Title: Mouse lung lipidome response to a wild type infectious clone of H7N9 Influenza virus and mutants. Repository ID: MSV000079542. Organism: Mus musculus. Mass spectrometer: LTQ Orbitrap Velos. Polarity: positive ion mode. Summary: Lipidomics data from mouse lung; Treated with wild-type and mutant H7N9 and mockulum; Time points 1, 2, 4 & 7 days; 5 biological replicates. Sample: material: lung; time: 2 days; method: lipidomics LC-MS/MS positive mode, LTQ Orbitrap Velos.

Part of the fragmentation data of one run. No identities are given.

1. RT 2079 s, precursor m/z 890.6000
705.6158 | 100 / 803.5675 | 47 / 872.7407 | 41 / 606.4115 | 39
363.3840 | 33 / 385.3304 | 16 / 771.6537 | 15 / 809.6495 | 14
830.6763 | 11 / 845.6772 | 10 / 553.4595 | 9 / 873.6368 | 9
361.3506 | 9 / 770.4946 | 9 / 507.3421 | 8 / 871.9246 | 8
387.4190 | 8 / 634.2947 | 8 / 718.7306 | 7 / 828.9896 | 7
510.9372 | 7 / 855.4059 | 7 / 831.6873 | 6 / 715.5125 | 6
792.8347 | 6 / 816.3933 | 6 / 805.4906 | 5 / 785.7198 | 5
817.4679 | 5 / 485.3078 | 5 / 844.6246 | 5 / 569.4772 | 5
687.6482 | 5 / 728.6971 | 5 / 509.3941 | 5 / 792.0614 | 5

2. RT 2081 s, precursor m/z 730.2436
445.1189 | 100 / 429.0800 | 90 / 371.1044 | 54 / 355.0575 | 41
667.1830 | 37 / 297.0722 | 18 / 223.0933 | 15 / 280.9961 | 13
184.0134 | 10 / 519.2353 | 10 / 206.9640 | 9 / 341.0467 | 9
589.6420 | 8 / 666.3208 | 6 / 651.1812 | 5 / 315.0018 | 4
503.0918 | 4 / 267.0215 | 4 / 712.5974 | 4 / 463.2156 | 3

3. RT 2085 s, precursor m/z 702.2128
667.1738 | 100 / 445.1475 | 90 / 371.1367 | 70 / 685.5079 | 63
429.0287 | 54 / 684.5389 | 39 / 364.3430 | 23 / 355.0687 | 22
222.9333 | 18 / 644.4338 | 14 / 184.0207 | 14 / 615.3053 | 14
651.1945 | 13 / 206.9978 | 13 / 281.0957 | 12 / 296.9650 | 12
683.5269 | 11 / 561.6161 | 9 / 517.2753 | 8 / 628.4990 | 8
501.2517 | 8 / 390.2826 | 8 / 642.7136 | 8 / 353.2137 | 7
604.4391 | 7 / 597.1234 | 6 / 497.5516 | 6 / 657.6725 | 5
639.5331 | 5 / 469.3634 | 5 / 602.7747 | 5 / 511.6745 | 5
266.9290 | 4 / 580.7518 | 4 / 659.5862 | 4 / 164.1778 | 4

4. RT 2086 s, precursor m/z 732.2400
184.0605 | 100 / 447.1281 | 41 / 431.1860 | 40 / 669.1022 | 32
373.1216 | 23 / 429.1019 | 22 / 445.1790 | 22 / 371.0786 | 20
446.0974 | 16 / 357.0995 | 15 / 372.1750 | 14 / 430.1445 | 13
521.1622 | 9 / 355.0730 | 9 / 223.0119 | 8 / 356.1114 | 7
297.1195 | 7 / 283.1503 | 5 / 207.0879 | 5 / 299.0896 | 5
281.0974 | 4 / 714.6058 | 4 / 225.1120 | 4 / 224.0923 | 3
547.5437 | 3 / 653.2384 | 3

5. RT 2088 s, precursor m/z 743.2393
725.5508 | 100 / 645.5909 | 99 / 683.5165 | 73 / 724.6007 | 58
685.4851 | 58 / 684.6038 | 49 / 602.5769 | 47 / 698.4235 | 39
656.2281 | 39 / 708.5914 | 29 / 680.3767 | 28 / 697.6014 | 28
184.0200 | 23 / 559.5135 | 22 / 667.4202 | 20 / 533.4587 | 20
601.4496 | 20 / 644.5658 | 19 / 461.4816 | 19 / 553.2837 | 19
600.6744 | 19 / 623.4368 | 18 / 687.4146 | 18 / 658.2207 | 18
373.0988 | 18 / 486.9276 | 17 / 521.1008 | 15 / 639.6297 | 14
558.5621 | 14 / 711.3801 | 14 / 538.2435 | 14 / 640.8760 | 14
654.5977 | 13 / 497.2856 | 13 / 661.1644 | 13 / 547.3867 | 13

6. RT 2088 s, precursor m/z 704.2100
183.9772 | 100 / 686.6476 | 61 / 669.2065 | 36 / 668.5782 | 21
447.1378 | 16 / 644.3888 | 15 / 431.2246 | 12 / 445.0672 | 11
685.6467 | 9 / 373.1700 | 8 / 371.1837 | 8 / 519.4221 | 8
687.5387 | 7 / 659.4717 | 7 / 446.1193 | 7 / 641.4877 | 6
357.0698 | 6 / 429.1682 | 5 / 225.0605 | 5 / 207.0166 | 5
642.4634 | 5 / 184.8765 | 5 / 430.1766 | 5 / 616.5907 | 4
630.4976 | 4 / 223.0448 | 4 / 315.1237 | 4 / 507.7744 | 4
299.2176 | 3 / 565.8344 | 3

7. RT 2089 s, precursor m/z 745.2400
184.0312 | 100 / 685.6610 | 66 / 726.7816 | 52 / 727.6045 | 46
647.4985 | 35 / 604.7439 | 28 / 557.4402 | 18 / 441.3424 | 14
520.8802 | 14 / 699.3137 | 14 / 700.4805 | 13 / 465.2739 | 13
491.9801 | 12 / 701.3193 | 12 / 705.1909 | 12 / 461.0331 | 11
625.0403 | 11 / 671.6215 | 10 / 684.4418 | 10 / 658.6407 | 9
439.3068 | 9 / 652.4923 | 9 / 728.4084 | 9 / 560.4287 | 9
543.3660 | 8 / 360.0826 | 8 / 307.2781 | 8 / 425.3718 | 8
709.2349 | 8 / 686.6075 | 8 / 499.2766 | 8 / 673.5077 | 7
331.1893 | 7 / 665.2676 | 6 / 517.4435 | 6 / 430.3268 | 6

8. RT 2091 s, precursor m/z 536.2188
299.0614 | 100 / 281.0510 | 78 / 149.0447 | 57 / 415.0364 | 47
344.9760 | 24 / 359.0281 | 15 / 221.0837 | 13 / 167.0552 | 12
223.0632 | 11 / 341.0176 | 10 / 326.9658 | 7 / 239.0949 | 6
147.0651 | 5 / 225.0429 | 3 / 100.1120 | 3

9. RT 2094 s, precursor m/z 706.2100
183.9886 | 100 / 688.6254 | 19 / 670.7432 | 6 / 661.5732 | 6
671.3728 | 5 / 687.7844 | 4 / 431.1414 | 3

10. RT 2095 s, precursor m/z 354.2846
103.0666 | 100 / 175.0768 | 61 / 337.2498 | 34 / 336.3648 | 12
267.0039 | 9 / 309.2734 | 4 / 319.1442 | 3

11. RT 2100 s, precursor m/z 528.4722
483.4864 | 100 / 510.4019 | 78 / 465.4391 | 77 / 511.4975 | 73
470.4075 | 40 / 387.4232 | 23 / 429.2871 | 19 / 447.4139 | 18
451.3209 | 16 / 469.4338 | 15 / 437.3160 | 11 / 482.7399 | 11
322.2954 | 10 / 455.2688 | 10 / 353.2621 | 9 / 339.1954 | 9
423.6730 | 9 / 354.3535 | 9 / 195.1683 | 9 / 431.4641 | 9
494.3056 | 8 / 297.1980 | 7 / 365.3788 | 7 / 248.1293 | 6
163.1788 | 6 / 367.3599 | 6 / 397.3844 | 6 / 410.3880 | 6
458.4552 | 6 / 407.4594 | 6 / 474.3008 | 6 / 263.1098 | 6
316.1525 | 6 / 167.2133 | 5 / 198.9863 | 5 / 307.2858 | 5

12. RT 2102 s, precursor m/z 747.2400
183.9545 | 100 / 729.5240 | 18 / 649.5178 | 16 / 606.6039 | 12
463.1249 | 9 / 184.9891 | 7 / 728.6356 | 6 / 730.5333 | 4
604.5599 | 3 / 687.8405 | 3 / 633.2004 | 3

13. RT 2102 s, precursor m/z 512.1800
239.0756 | 100 / 237.0789 | 41 / 238.0795 | 28 / 240.0767 | 24
241.0718 | 22

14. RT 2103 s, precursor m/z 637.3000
581.2417 | 100 / 637.3041 | 28 / 525.1788 | 26 / 393.0859 | 9

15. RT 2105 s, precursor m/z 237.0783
237.0792 | 100 / 195.0359 | 45 / 116.9681 | 37 / 134.9786 | 5
223.0635 | 3

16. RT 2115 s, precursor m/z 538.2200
521.0305 | 100 / 505.1230 | 27 / 461.0916 | 10 / 283.0146 | 8
281.0292 | 7 / 493.5201 | 6

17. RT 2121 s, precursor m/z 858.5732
207.9977 | 100 / 771.4858 | 48 / 184.0729 | 31 / 673.5145 | 30
120.9660 | 20 / 651.5331 | 17 / 487.2180 | 7 / 110.0210 | 4
465.2362 | 4 / 770.4748 | 3

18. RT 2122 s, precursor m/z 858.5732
673.5731 | 100 / 771.5847 | 78 / 651.5918 | 15 / 207.9286 | 15
840.5585 | 14 / 770.9775 | 6 / 760.6161 | 6 / 674.5430 | 4
822.6420 | 4 / 691.5796 | 4 / 799.4910 | 3

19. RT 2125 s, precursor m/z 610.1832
285.0095 | 100 / 355.0694 | 87 / 221.0841 | 55 / 149.0447 | 50
299.0616 | 45 / 281.0511 | 36 / 239.0948 | 28 / 400.9843 | 27
266.9991 | 20 / 418.9954 | 17 / 344.9757 | 15 / 167.0553 | 9
225.0433 | 6 / 415.0362 | 6 / 268.9780 | 5 / 326.9666 | 4
184.0731 | 4 / 339.0390 | 4 / 147.0658 | 3

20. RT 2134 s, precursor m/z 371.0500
329.0045 | 100 / 259.1337 | 53 / 355.0707 | 31 / 353.1126 | 24
195.0038 | 23 / 128.9848 | 15 / 241.0713 | 14 / 310.9651 | 11
147.0143 | 10 / 294.9590 | 9 / 352.3781 | 5 / 354.1053 | 4
326.2171 | 4 / 269.0419 | 4

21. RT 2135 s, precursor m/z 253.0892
210.9983 | 100 / 235.1960 | 75 / 194.9815 | 74 / 207.2234 | 19
217.2048 | 18 / 193.0944 | 14 / 197.2225 | 11 / 175.0986 | 7
123.0743 | 5 / 165.0811 | 4 / 155.1646 | 4 / 137.1374 | 4
121.0966 | 4 / 218.0822 | 4 / 111.0967 | 3 / 179.1432 | 3
151.0822 | 3 / 153.1407 | 3 / 177.0564 | 3

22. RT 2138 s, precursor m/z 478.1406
433.2259 | 100 / 461.0854 | 44 / 460.4507 | 25 / 429.0667 | 11
459.5366 | 9 / 442.4583 | 6 / 415.2004 | 5 / 155.0360 | 5
127.0746 | 5 / 418.3003 | 4 / 434.5041 | 4 / 123.0881 | 4
381.3396 | 4 / 319.2716 | 4 / 419.2506 | 4 / 420.1570 | 4
288.9224 | 3

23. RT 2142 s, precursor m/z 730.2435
429.1358 | 100 / 445.1886 | 99 / 371.1575 | 65 / 589.5944 | 65
184.0811 | 57 / 667.1028 | 49 / 355.1333 | 42 / 712.6730 | 30
223.0758 | 26 / 670.5474 | 17 / 297.1094 | 16 / 519.3195 | 16
711.5939 | 14 / 545.4967 | 13 / 651.0914 | 11 / 281.0825 | 11
685.4764 | 11 / 631.6264 | 9 / 671.5719 | 9 / 364.2797 | 8
669.8416 | 8 / 713.7186 | 8 / 385.4051 | 8 / 389.0828 | 7
672.5955 | 7 / 392.3124 | 7 / 191.0410 | 7 / 630.7238 | 7
447.2929 | 6 / 446.0740 | 6 / 503.0541 | 6 / 590.2402 | 6
370.1917 | 6 / 625.3617 | 5 / 349.2784 | 5 / 645.4603 | 5

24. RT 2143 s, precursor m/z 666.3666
621.3091 | 100 / 509.1839 | 42 / 565.2466 | 12 / 279.1139 | 10
335.1767 | 9 / 453.1221 | 9 / 433.1530 | 6 / 271.2052 | 6
223.0518 | 5 / 215.1432 | 3

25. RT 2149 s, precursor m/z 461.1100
443.2651 | 100 / 429.1167 | 75 / 442.3463 | 26 / 401.1665 | 26
289.1761 | 25 / 416.2453 | 24 / 398.2423 | 23 / 237.1482 | 22
303.2570 | 22 / 141.0822 | 19 / 387.2582 | 19 / 405.2703 | 18
239.0034 | 17 / 444.2714 | 14 / 415.2823 | 14 / 403.1723 | 13
419.3992 | 12 / 313.2983 | 11 / 445.1792 | 10 / 255.2015 | 10
238.0479 | 9 / 373.3690 | 9 / 397.2371 | 8 / 307.2712 | 8
331.2202 | 8 / 404.3179 | 7 / 113.0772 | 7 / 269.2254 | 7
123.0462 | 7 / 321.2749 | 6 / 414.2831 | 6 / 143.1024 | 6
340.0344 | 6 / 452.8546 | 6 / 155.0876 | 5 / 424.4830 | 5

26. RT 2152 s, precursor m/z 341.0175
323.1476 | 100 / 281.1889 | 81 / 325.0352 | 66 / 325.9762 | 50
322.2693 | 27 / 285.3242 | 23 / 295.1695 | 18 / 267.1510 | 16
209.0213 | 16 / 299.1964 | 14 / 193.0949 | 14 / 137.1023 | 14
123.0659 | 13 / 109.1313 | 12 / 305.3148 | 12 / 280.1198 | 12
210.9373 | 11 / 97.1045 | 11 / 265.3296 | 11 / 257.1751 | 10
324.1810 | 10 / 275.2725 | 10 / 239.2496 | 9 / 296.0822 | 9
269.2425 | 9 / 183.0206 | 8 / 306.2974 | 8 / 83.0578 | 7
197.1461 | 7 / 251.1179 | 7 / 125.1637 | 6 / 243.1427 | 6
179.1343 | 6 / 111.0484 | 6 / 129.0956 | 6 / 138.0382 | 6

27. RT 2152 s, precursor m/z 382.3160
103.0754 | 100 / 100.1125 | 5 / 192.0488 | 4 / 251.9420 | 3
234.1554 | 3 / 370.6669 | 3 / 250.8937 | 3

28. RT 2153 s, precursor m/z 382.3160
103.0374 | 100 / 175.0315 | 56 / 364.3133 | 39 / 337.1868 | 32
365.3079 | 14 / 322.0636 | 7 / 351.9718 | 4 / 325.1712 | 4
323.2851 | 4 / 347.3447 | 3

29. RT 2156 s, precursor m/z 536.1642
299.0616 | 100 / 281.0510 | 83 / 149.0448 | 58 / 415.0364 | 49
344.9760 | 23 / 359.0283 | 16 / 221.0839 | 14 / 167.0552 | 12
341.0177 | 11 / 223.0633 | 11 / 326.9656 | 7 / 239.0948 | 6
147.0656 | 5 / 225.0426 | 4

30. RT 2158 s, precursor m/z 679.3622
661.6194 | 100 / 662.5217 | 42 / 660.6564 | 21 / 494.4033 | 15
621.4844 | 15 / 644.2382 | 15 / 634.0656 | 14 / 616.6557 | 13
619.5783 | 12 / 643.4662 | 11 / 620.7064 | 11 / 636.4604 | 10
580.1690 | 10 / 634.9785 | 10 / 615.4639 | 9 / 605.4264 | 9
668.5511 | 9 / 635.6975 | 8 / 485.4112 | 8 / 578.5469 | 8
581.5525 | 8 / 647.5882 | 8 / 493.2968 | 8 / 625.4757 | 7
591.6519 | 7 / 455.2986 | 7 / 371.2549 | 7 / 589.3948 | 7
561.4186 | 7 / 515.3382 | 7 / 219.1728 | 7 / 451.3676 | 7
575.4731 | 6 / 585.3267 | 6 / 549.3123 | 6 / 645.4862 | 6

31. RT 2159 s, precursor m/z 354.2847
103.0532 | 100 / 175.0613 | 79 / 337.2154 | 34 / 336.3466 | 13
267.0293 | 5 / 309.1108 | 5

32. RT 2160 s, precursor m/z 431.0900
98.9842 | 100 / 361.0258 | 76 / 343.0155 | 52 / 149.0448 | 37
208.9528 | 16 / 359.0284 | 14 / 360.0288 | 14 / 151.0416 | 12
326.9846 | 10 / 342.0176 | 10 / 341.0176 | 10 / 311.2941 | 7
210.9498 | 7 / 167.0552 | 6 / 225.0425 | 5 / 150.0440 | 4
344.9948 | 3

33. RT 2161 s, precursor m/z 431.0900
342.9916 | 100 / 320.8568 | 32 / 340.9875 | 17 / 318.8944 | 16
342.0404 | 16 / 237.0823 | 8 / 413.4213 | 5 / 311.2916 | 4
321.8097 | 4 / 307.1133 | 3 / 386.2334 | 3 / 125.1091 | 3
208.9200 | 3

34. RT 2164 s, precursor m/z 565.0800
371.0214 | 100 / 509.2032 | 40 / 547.4186 | 38 / 546.5203 | 14
505.1082 | 12 / 507.2947 | 7 / 519.5774 | 7 / 548.6489 | 6
335.2221 | 5 / 424.4803 | 4 / 453.1736 | 4 / 535.3294 | 4
271.2958 | 3 / 403.0385 | 3 / 379.3083 | 3

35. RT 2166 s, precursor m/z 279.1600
205.0475 | 100 / 261.1860 | 37 / 148.9424 | 26 / 167.0461 | 8
223.1369 | 7 / 243.1823 | 6 / 221.1152 | 4 / 233.1967 | 4
219.2183 | 4 / 203.2032 | 3 / 163.1621 | 3

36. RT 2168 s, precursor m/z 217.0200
199.1677 | 100 / 173.0769 | 78 / 157.0556 | 72 / 175.9948 | 66
155.0870 | 40 / 175.0665 | 26 / 121.1002 | 15 / 200.0790 | 13
115.0166 | 11 / 157.9670 | 9 / 147.1867 | 7 / 159.1480 | 6
140.1086 | 6 / 129.1085 | 5 / 197.0019 | 5 / 111.0413 | 5
172.1143 | 5 / 181.1798 | 4 / 143.1777 | 4 / 169.1560 | 4
107.1463 | 3 / 176.8720 | 3

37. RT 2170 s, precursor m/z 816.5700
631.5864 | 100 / 798.6157 | 16 / 184.0154 | 14 / 630.6315 | 6
629.5624 | 6 / 799.6083 | 5 / 337.2133 | 3

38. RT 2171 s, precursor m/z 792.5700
607.6034 | 100 / 606.6172 | 17 / 651.5462 | 16 / 605.6263 | 12
774.6150 | 6 / 620.4850 | 5 / 775.5865 | 4

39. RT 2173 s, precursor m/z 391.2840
279.1224 | 100 / 148.9727 | 88 / 113.0589 | 36 / 261.0659 | 21
166.9801 | 20 / 373.3688 | 7

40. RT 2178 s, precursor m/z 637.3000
581.2421 | 100 / 637.3042 | 31 / 525.1791 | 26 / 393.0862 | 6
